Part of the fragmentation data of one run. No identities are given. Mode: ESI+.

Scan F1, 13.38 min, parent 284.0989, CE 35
main peaks: m/z 152.119

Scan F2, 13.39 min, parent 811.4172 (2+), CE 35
main peaks: m/z 666.131 679.789 680.397 722.872 736.663 737.469 788.247 1164.425 1165.416 1222.486
other peaks: m/z 666.919 727.759 788.978 793.450 794.383 995.303 1065.398 1066.467 1166.503

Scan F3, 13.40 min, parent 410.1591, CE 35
main peaks: m/z 162.177 246.216 263.989 281.084 335.108
other peaks: m/z 341.916

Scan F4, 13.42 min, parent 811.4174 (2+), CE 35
main peaks: m/z 666.064 680.071 680.983 722.602 736.241 736.960 788.038 793.146 1065.421 1066.487 1164.488 1165.512 1221.487 1222.444
other peaks: m/z 308.287 667.002 671.316 723.581 727.266 728.045 737.894 788.972 793.925 994.382 995.319 1166.511 1223.402

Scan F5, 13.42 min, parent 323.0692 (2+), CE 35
main peaks: m/z 130.069 258.574 285.632 291.551 314.524 387.050 396.023 441.096 516.019 570.149
other peaks: m/z 497.999

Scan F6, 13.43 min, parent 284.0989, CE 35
main peaks: m/z 152.173

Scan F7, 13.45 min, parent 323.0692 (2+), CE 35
main peaks: m/z 130.081 258.562 285.626 291.552 314.534 387.004 396.003 441.088 516.036 570.028
other peaks: m/z 497.967

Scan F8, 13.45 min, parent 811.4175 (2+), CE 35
main peaks: m/z 666.056 679.781 680.437 722.629 736.589 737.450 788.059 1164.432 1165.480
other peaks: m/z 666.885 727.611 788.899 793.131 793.959 1065.423 1066.459 1166.506 1221.502 1222.486

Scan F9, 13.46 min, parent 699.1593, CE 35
main peaks: m/z 355.186 376.059 451.049 504.971 526.031 570.018 580.141 623.980 655.088
other peaks: m/z 231.092 241.180 280.112 409.000 419.970 484.145 495.023 612.980 637.047

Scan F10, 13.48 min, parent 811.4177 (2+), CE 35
main peaks: m/z 665.756 666.441 680.081 681.040 722.666 736.240 736.993 788.077 1065.369 1164.452 1165.417 1221.474 1222.524
other peaks: m/z 308.201 723.386 727.708 728.564 788.918 793.129 793.803 994.366 995.374 1066.411 1166.503 1223.489

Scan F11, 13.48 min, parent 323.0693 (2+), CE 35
main peaks: m/z 130.083 258.624 285.587 291.566 314.546 387.052 396.005 441.124 516.023 570.076
other peaks: m/z 498.147

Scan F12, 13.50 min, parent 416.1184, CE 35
main peaks: m/z 150.157 168.172

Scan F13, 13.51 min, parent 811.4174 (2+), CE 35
main peaks: m/z 666.112 680.079 681.025 722.642 736.581 737.385 788.165 793.369 1164.392 1165.424 1221.471 1222.501
other peaks: m/z 666.913 723.509 727.715 794.273 994.374 995.471 1065.324 1066.434 1166.437

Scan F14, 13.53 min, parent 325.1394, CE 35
main peaks: m/z 145.127 163.183 268.150
other peaks: m/z 269.251

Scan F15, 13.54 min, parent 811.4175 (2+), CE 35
main peaks: m/z 666.088 680.031 680.919 722.588 736.567 737.408 788.116 1164.436 1165.486
other peaks: m/z 727.589 793.567 994.404 1065.404 1066.442 1166.435 1221.458 1222.500

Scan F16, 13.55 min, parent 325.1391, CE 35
main peaks: m/z 145.152 163.104 268.127
other peaks: m/z 269.207

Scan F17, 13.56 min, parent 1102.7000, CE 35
main peaks: m/z 485.384 486.273 647.279 648.309 665.197 666.330 892.298 1043.980 1044.594 1084.630
other peaks: m/z 339.275 487.317 504.230 536.138 607.187 608.122 632.028 746.310 893.375 971.094 989.468 1084.002

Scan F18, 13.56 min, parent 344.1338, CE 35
main peaks: m/z 136.142 182.102
other peaks: m/z 326.197

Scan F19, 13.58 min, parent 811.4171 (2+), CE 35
main peaks: m/z 666.023 679.734 680.442 722.623 736.534 737.387 787.759 788.486 1065.330 1164.461 1165.453 1221.483
other peaks: m/z 308.274 666.847 727.633 793.216 994.357 995.385 1066.394 1222.501

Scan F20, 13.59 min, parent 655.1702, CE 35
main peaks: m/z 355.150 376.055 451.076 505.019 526.010 580.159
other peaks: m/z 231.107 241.120 280.072 409.154 433.077 562.105 637.044

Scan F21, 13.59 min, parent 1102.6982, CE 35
main peaks: m/z 485.241 486.317 647.244 648.260 665.284 666.297 1044.426 1084.545
other peaks: m/z 339.099 487.371 504.213 607.206 608.325 633.347 892.324 893.374 971.289 989.409

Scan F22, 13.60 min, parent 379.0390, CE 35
main peaks: m/z 310.007 311.004

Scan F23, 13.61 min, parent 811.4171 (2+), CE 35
main peaks: m/z 666.079 680.037 680.941 722.670 736.259 737.007 788.573 793.041 1065.408 1164.478 1165.476 1221.457
other peaks: m/z 308.185 666.923 727.593 787.798 793.983 994.461 1066.432 1166.522 1222.513

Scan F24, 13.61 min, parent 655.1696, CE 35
main peaks: m/z 355.111 376.127 451.109 505.142 526.072 580.084
other peaks: m/z 231.139 241.060 280.088 409.081 433.028 562.041 637.042

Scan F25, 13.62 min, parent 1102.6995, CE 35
main peaks: m/z 485.237 486.146 647.193 648.218 665.243 666.298 1044.519 1084.378
other peaks: m/z 339.181 340.187 487.105 515.296 607.376 608.224 633.148 834.564 892.393 893.248 1043.912 1074.243

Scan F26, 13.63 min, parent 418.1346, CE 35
main peaks: m/z 152.150 170.178 332.204 338.077 356.182 374.212 400.090
other peaks: m/z 312.263

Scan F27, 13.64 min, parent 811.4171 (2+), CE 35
main peaks: m/z 665.872 666.485 680.157 722.626 736.587 737.419 1164.425 1165.471
other peaks: m/z 727.702 787.815 788.522 793.481 994.436 1065.375 1066.366 1221.483 1222.513

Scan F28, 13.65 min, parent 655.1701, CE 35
main peaks: m/z 355.094 376.114 451.065 505.087 526.006 580.131
other peaks: m/z 231.015 241.135 280.048 409.118 433.146 562.038 637.175

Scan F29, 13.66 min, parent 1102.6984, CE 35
main peaks: m/z 485.242 486.226 608.314 647.132 648.307 665.215 666.344 835.307 1044.532 1084.119 1084.737
other peaks: m/z 339.089 487.133 504.297 536.317 607.445 892.403 893.304 989.393

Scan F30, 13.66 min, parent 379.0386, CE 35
main peaks: m/z 309.981 310.928

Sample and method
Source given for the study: Spinacia oleracea
Acquired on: LTQ-FT (Thermo Fisher Scientific)
Sample: cultivar: Nihon; organism: Spinacia oleracea; treatment: UV cut film; tissue: leaf
